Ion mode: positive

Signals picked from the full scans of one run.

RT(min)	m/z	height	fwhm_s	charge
0.56	174.002	4.3e3	2	-
0.56	377.024	4.2e3	1	-
0.56	180.544	4.1e3	3	-
0.56	211.037	3.7e3	2	-
0.56	252.988	6.7e3	2	-
0.56	145.049	6.4e3	2	-
0.56	206.032	5.2e3	3	-
0.56	290.134	5.1e3	2	1
0.56	167.510	5.1e3	3	-
0.56	354.937	3.7e3	3	-
0.57	302.970	8.8e3	3	-
0.57	441.109	4.3e3	2	-
0.57	148.043	3.7e3	2	-
0.57	134.117	6.5e3	10	-
0.57	271.687	4.2e3	3	-
0.58	96.045	6.5e3	2	-
0.58	135.028	4.1e3	3	-
0.59	324.045	1.0e4	2	1
0.60	193.003	1.9e4	3	-
0.60	205.021	2.2e4	3	1
0.60	357.036	2.1e4	2	-
0.60	237.989	2.1e4	3	-
0.60	374.027	1.8e4	2	1
0.60	272.967	1.7e4	3	-
0.60	409.002	1.2e4	3	-
0.60	311.032	1.2e4	2	1
0.60	295.064	1.1e4	3	1
0.60	156.020	8.1e3	2	-
0.60	108.513	7.6e3	3	-
0.60	120.019	7.4e3	3	-
0.60	216.020	4.2e3	3	-
0.60	341.056	4.0e3	2	1
0.60	255.997	3.9e3	2	-
0.61	117.519	1.0e4	3	-
0.61	239.009	7.1e3	3	-
0.61	88.000	3.9e3	3	-
0.61	94.040	3.8e3	3	-
0.61	126.524	3.6e3	3	-
0.61	139.988	4.8e3	13	-
0.63	363.698	4.7e3	3	2
0.64	218.980	5.1e3	7	-
0.65	290.019	4.1e3	2	-
0.65	286.691	4.0e3	3	2
0.66	255.945	3.7e3	4	-
0.67	282.119	8.9e3	3	1
0.67	405.209	1.5e4	3	1
0.67	208.062	4.0e3	3	-
0.67	428.284	3.9e3	3	-
0.68	250.025	4.7e3	2	-
0.68	227.035	4.3e3	3	-
0.68	202.517	4.1e3	6	-
0.68	125.516	3.7e3	4	-
0.68	136.014	2.3e4	3	-
0.68	374.104	5.5e3	5	1
0.68	167.997	4.3e3	3	-
0.69	130.050	2.5e4	3	-
0.69	316.102	9.7e3	4	1
0.69	232.013	8.0e3	3	-
0.69	390.071	6.8e3	4	1
0.69	241.156	5.7e3	3	-
0.69	290.136	4.5e3	3	-
0.69	84.045	4.1e3	4	-
0.69	209.023	3.8e3	2	-
0.70	334.113	8.6e3	4	1
0.70	386.238	5.9e3	3	1
0.70	278.024	4.7e3	4	-
0.70	269.529	3.6e3	3	-
0.71	241.153	5.3e3	5	-
0.71	112.978	4.1e3	11	-
0.74	182.986	3.8e3	13	-
0.75	236.070	1.8e4	8	-
0.75	220.023	3.7e3	12	-
0.75	218.977	4.6e3	4	-
0.75	184.002	3.5e3	7	-
0.76	290.945	4.4e3	12	-
0.76	203.034	6.0e3	6	-
0.76	165.046	5.7e3	11	2
0.77	187.056	3.9e3	24	-
0.78	236.070	1.7e4	7	-
0.78	118.123	6.1e3	14	-
0.79	206.048	1.5e4	6	1
0.79	255.010	3.5e3	11	-
0.79	112.006	4.5e3	23	-
0.83	347.038	9.2e3	6	-
0.83	203.007	9.1e3	3	-
0.83	380.993	7.3e3	6	-
0.83	210.020	7.2e3	6	-
0.83	264.051	1.2e4	4	2
0.83	346.018	1.0e4	6	-
0.83	364.064	6.6e3	9	-
0.83	180.539	5.3e3	5	-
0.83	213.510	4.1e3	6	-
0.84	313.051	1.6e4	5	1
0.84	412.982	5.0e3	6	-
0.84	181.025	4.6e3	4	-
0.84	171.535	2.5e4	6	2
0.84	162.530	1.7e4	6	2
0.84	264.048	1.2e4	3	2
0.84	192.008	8.3e3	6	-
0.84	196.987	7.3e3	6	-
0.84	573.096	4.6e3	4	1
0.85	262.060	4.1e3	3	-
0.85	283.024	1.1e4	3	-
0.86	464.096	8.7e3	3	1
0.86	204.062	9.0e3	4	-
0.87	118.065	8.6e3	4	-
0.87	121.064	6.7e3	4	-
0.87	401.100	5.0e3	3	-
0.87	266.033	2.6e4	4	-
0.87	220.026	4.6e3	5	-
0.87	349.985	3.7e3	5	-
0.88	317.998	6.9e3	4	-
0.88	250.057	3.4e3	2	-
0.88	249.152	3.6e3	2	-
0.89	324.076	3.9e3	3	-
0.90	236.073	1.8e4	3	-
0.91	247.048	1.2e4	3	-
0.91	344.057	9.8e3	6	-
0.91	360.022	7.6e3	6	1
0.91	202.038	6.7e3	3	-
0.91	331.000	5.2e3	3	-
0.92	173.029	1.3e4	3	1
0.92	203.027	7.4e3	2	-
0.92	180.516	6.5e3	6	-
0.92	240.975	6.0e3	3	-
0.92	464.071	4.4e3	3	-
0.92	304.067	3.8e3	6	-
0.92	86.096	1.4e4	3	1
0.92	322.076	1.0e4	5	-
0.92	272.960	8.3e3	2	-
0.92	360.027	7.3e3	4	1
0.93	132.102	1.6e4	3	1
0.93	216.053	1.2e4	3	-
0.93	189.522	6.3e3	6	-
0.93	205.997	4.7e3	4	-
0.93	216.056	1.1e4	3	-
0.93	279.092	7.2e3	23	-
0.94	205.064	4.3e3	2	-
0.96	218.151	6.5e3	24	1
0.98	279.092	6.7e3	3	-
0.98	130.033	5.3e3	2	-
1.00	234.065	8.2e3	4	-
1.00	347.149	1.2e4	3	-
1.00	301.144	1.1e4	2	-
1.00	300.006	6.8e3	4	-
1.00	399.113	6.6e3	3	-
1.00	275.090	6.2e3	4	-
1.00	200.077	6.1e3	2	-
1.00	364.138	4.8e3	3	-
1.00	268.020	3.9e3	3	-
1.00	360.180	3.7e3	3	1
1.01	319.153	1.0e4	3	1
1.01	432.234	9.2e3	2	1
1.01	470.184	6.5e3	3	1
1.02	77.039	1.6e4	2	-
1.02	198.939	1.4e4	2	-
1.02	318.878	1.3e4	2	-
1.02	88.022	1.2e4	1	-
1.02	231.908	1.0e4	2	-
1.02	350.837	8.1e3	2	-
1.02	91.054	7.9e3	2	-
1.03	327.055	7.2e3	6	-
1.04	385.129	7.2e3	6	-
1.04	279.092	6.4e3	3	-
1.04	170.066	3.5e3	6	2
1.04	613.158	1.8e4	5	1
1.04	651.105	5.4e3	5	-
1.05	345.031	1.6e4	4	2
1.05	484.116	1.0e4	4	1
1.05	337.041	4.6e3	5	2
1.05	355.074	4.3e3	4	-
1.05	130.049	4.3e3	2	-
1.05	298.571	3.9e3	5	-
1.06	318.068	5.3e3	2	2
1.07	264.144	3.7e3	6	2
1.08	182.985	4.1e3	59	-
1.08	128.951	1.8e4	206	-
1.08	236.995	3.5e3	4	-
1.09	255.010	3.8e3	13	-
1.10	189.008	6.9e3	3	-
1.12	255.942	7.3e3	2	-
1.12	218.977	4.2e3	3	-
1.12	279.096	6.1e3	3	-
1.13	154.990	6.6e3	162	-
1.13	271.154	1.3e4	7	2
1.15	257.979	5.9e3	8	-
1.15	271.656	3.8e3	5	2
1.16	130.967	1.4e4	81	-
1.16	236.073	2.4e4	4	-
1.16	112.006	4.6e3	45	-
1.17	218.974	4.2e3	4	-
1.17	145.002	3.5e3	10	-
1.18	158.962	7.3e3	29	-
1.19	220.023	5.7e3	11	-
1.19	126.990	4.2e3	45	-
1.19	236.999	3.8e3	10	-
1.20	257.975	6.6e3	7	-
1.20	272.936	4.8e3	15	-
1.20	242.151	4.0e3	6	-
1.22	195.961	4.9e3	3	-
1.23	307.082	3.8e3	5	-
1.24	241.979	3.6e3	3	-
1.25	290.087	1.2e4	5	-
1.25	257.069	4.1e3	5	-
1.26	136.062	1.9e4	5	-
1.28	218.974	4.5e3	3	-
1.28	129.979	3.9e3	14	-
1.28	348.070	5.8e3	6	-
1.29	286.158	3.5e3	5	-
1.29	257.979	6.9e3	12	-
1.29	220.023	5.6e3	3	-
1.29	255.010	3.7e3	6	-
1.30	222.647	3.9e3	7	-
1.30	232.927	6.2e3	19	-
1.30	222.644	4.4e3	3	-
1.31	279.092	6.0e3	8	-
1.31	218.148	1.5e4	5	-
1.33	255.945	9.0e3	14	-
1.33	185.023	6.1e3	21	-
1.33	272.936	4.7e3	2	-
1.34	226.154	3.5e3	4	-
1.35	185.115	5.7e3	3	-
1.36	241.979	3.4e3	4	-
1.37	272.933	4.8e3	2	-
1.37	236.999	3.6e3	5	-
1.38	185.559	3.5e3	30	-
1.38	165.046	6.9e3	168	-
1.38	220.023	5.4e3	3	-
1.39	272.936	5.2e3	12	-
1.39	255.010	3.7e3	12	-
1.41	218.974	4.3e3	6	-
1.44	257.975	6.3e3	4	-
1.45	255.945	8.0e3	4	-
1.47	279.092	5.5e3	7	-
1.47	322.054	4.5e3	8	-
1.47	412.076	4.3e3	6	-
1.47	388.041	3.5e3	6	-
1.48	306.081	1.3e4	6	-
1.48	284.099	8.6e3	5	-
1.48	574.163	4.8e3	4	1
1.48	370.029	3.9e3	6	-
1.48	371.051	8.7e3	6	1
1.48	229.155	5.9e3	2	-
1.48	482.997	3.8e3	6	1
1.48	237.989	3.8e3	7	-
1.49	353.040	2.5e4	6	1
1.49	220.999	1.8e4	6	-
1.49	119.035	6.7e3	7	-
1.49	193.003	4.9e3	6	-
1.49	429.070	4.5e3	7	1
1.49	154.022	4.4e3	6	2
1.49	159.028	1.5e4	8	-
1.50	236.999	3.8e3	7	-
1.51	129.980	3.5e3	4	-
1.52	88.952	2.1e4	1	-
1.52	141.001	2.1e4	3	-
1.52	198.940	1.3e4	2	-
1.52	163.029	1.2e4	3	-
1.52	88.022	1.2e4	1	-
1.52	188.919	1.1e4	1	-
1.52	231.908	9.5e3	15	-
1.52	318.878	9.1e3	2	-
1.52	100.111	8.9e3	2	-
1.52	299.043	8.1e3	2	-
1.52	280.097	7.6e3	2	-
1.52	302.079	4.0e3	2	-
1.53	126.991	4.2e3	9	-
1.53	239.966	3.9e3	34	-
1.56	177.954	9.1e3	59	-
1.56	257.975	6.3e3	4	-
1.56	255.945	9.1e3	5	-
1.57	185.114	5.5e3	6	-
1.60	257.979	6.4e3	3	-
1.60	255.942	8.0e3	2	-
1.60	272.933	4.8e3	10	-
1.61	218.977	4.1e3	3	-
1.63	279.092	5.7e3	6	-
1.64	357.076	3.6e3	19	-
1.66	235.049	4.8e3	5	-
1.67	218.974	4.5e3	8	-
1.67	208.943	3.9e3	59	-
1.69	289.927	3.9e3	53	-
1.69	128.019	2.1e4	77	-
1.70	272.936	4.7e3	4	-
1.70	236.999	3.7e3	3	-
1.70	257.979	6.6e3	4	-
1.70	241.979	3.5e3	3	-
1.71	159.969	1.0e4	76	-
1.71	290.945	9.1e3	51	-
1.72	257.975	6.9e3	5	-
1.72	185.559	3.9e3	21	-
1.73	273.955	1.8e4	53	-
1.73	118.122	9.9e3	50	1
1.74	160.987	1.5e4	53	-
1.74	203.034	1.0e4	50	-
1.75	257.979	7.5e3	8	-
1.75	79.018	7.6e3	52	-
1.75	220.023	7.0e3	23	-
1.75	187.056	5.8e3	51	-
1.75	274.965	3.5e3	14	-
1.77	162.007	4.7e3	52	-
1.77	334.025	3.4e3	3	-
1.77	134.117	1.2e4	8	1
1.77	185.022	7.2e3	16	-
1.77	275.077	5.5e3	4	-
1.77	293.072	3.8e3	4	-
1.77	422.747	3.8e3	3	2
1.78	275.073	5.8e3	4	-
1.78	272.933	4.8e3	6	-
1.78	145.002	3.8e3	42	-
1.79	309.166	8.4e3	3	2
1.79	328.145	6.1e3	2	-
1.81	159.077	4.6e3	4	-
1.82	412.256	2.0e4	3	1
1.82	436.252	1.5e4	3	1
1.82	570.324	6.9e3	3	1
1.82	206.631	5.6e3	3	2
1.82	285.667	1.7e4	3	2
1.82	304.640	7.5e3	3	-
1.83	417.203	9.9e3	3	2
1.83	414.269	5.4e3	4	1
1.83	385.225	3.5e3	3	2
1.83	272.936	4.9e3	2	-
1.83	231.907	4.6e3	10	-
1.83	101.950	3.5e3	56	-
1.84	192.065	5.5e3	3	-
1.84	218.977	3.9e3	3	-
1.85	239.966	3.8e3	15	-
1.85	366.702	4.0e3	2	-
1.85	236.999	3.8e3	13	-
1.85	167.549	3.6e3	78	-
1.86	351.165	1.9e4	2	2
1.86	167.013	9.7e3	52	-
1.86	323.182	5.7e3	3	2
1.86	370.137	5.0e3	2	2
1.86	309.664	4.4e3	2	-
1.87	327.060	1.5e4	2	2
1.87	320.656	1.2e4	2	-
1.87	280.674	8.2e3	3	-
1.87	271.670	6.7e3	2	-
1.87	338.048	6.4e3	2	-
1.87	334.519	6.3e3	2	-
1.87	668.029	5.1e3	2	-
1.87	355.536	4.0e3	2	-
1.87	346.033	2.1e4	1	2
1.87	355.038	1.9e4	2	-
1.87	542.067	1.7e4	2	1
1.87	630.085	1.4e4	2	1
1.87	136.062	1.2e4	2	-
1.87	653.112	1.2e4	2	-
1.87	278.071	6.1e3	1	-
1.87	397.012	4.9e3	1	-
1.87	350.675	3.9e3	2	-
1.87	250.148	3.6e3	2	-
1.87	325.511	3.4e3	3	-
1.88	112.050	1.7e4	3	-
1.88	413.204	9.8e3	3	-
1.88	700.335	4.6e3	2	1
1.88	124.086	3.9e3	6	-
1.88	378.548	3.6e3	2	3
1.88	354.030	1.9e4	2	2
1.88	669.106	1.6e4	2	1
1.88	286.144	1.2e4	3	-
1.88	678.353	7.5e3	2	1
1.88	556.002	6.2e3	3	1
1.88	550.118	6.1e3	2	-
1.88	335.058	5.8e3	2	-
1.88	328.691	5.2e3	2	-
1.88	518.053	5.0e3	2	-
1.88	294.537	4.4e3	1	-
1.88	363.040	4.0e3	2	1
1.88	153.041	4.0e3	2	-
1.88	247.167	3.8e3	4	-
1.88	219.080	3.7e3	2	-
1.89	479.580	1.2e4	2	2
1.89	656.371	1.1e4	2	1
1.89	477.765	8.0e3	1	-
1.89	498.554	7.4e3	2	2
1.89	738.376	2.0e4	2	1
1.89	263.071	1.7e4	4	-
1.89	358.701	1.3e4	2	-
1.89	391.675	6.2e3	2	2
1.89	493.289	5.9e3	3	-
1.89	504.283	4.9e3	2	2
1.89	760.355	4.4e3	2	-
1.89	377.675	4.3e3	2	-
1.90	716.390	2.4e4	2	1
1.90	263.068	1.7e4	3	-
1.90	486.285	7.1e3	3	-
1.90	310.177	6.4e3	5	1
1.90	254.161	5.3e3	3	-
1.90	654.095	1.3e4	2	1
1.90	245.058	5.5e3	2	-
1.90	346.526	4.8e3	2	-
1.90	692.041	3.8e3	2	-
1.90	352.003	3.5e3	3	-
1.91	102.046	2.2e4	2	-
1.91	91.054	2.0e4	2	1
1.91	119.072	1.7e4	2	-
1.91	131.049	1.4e4	1	1
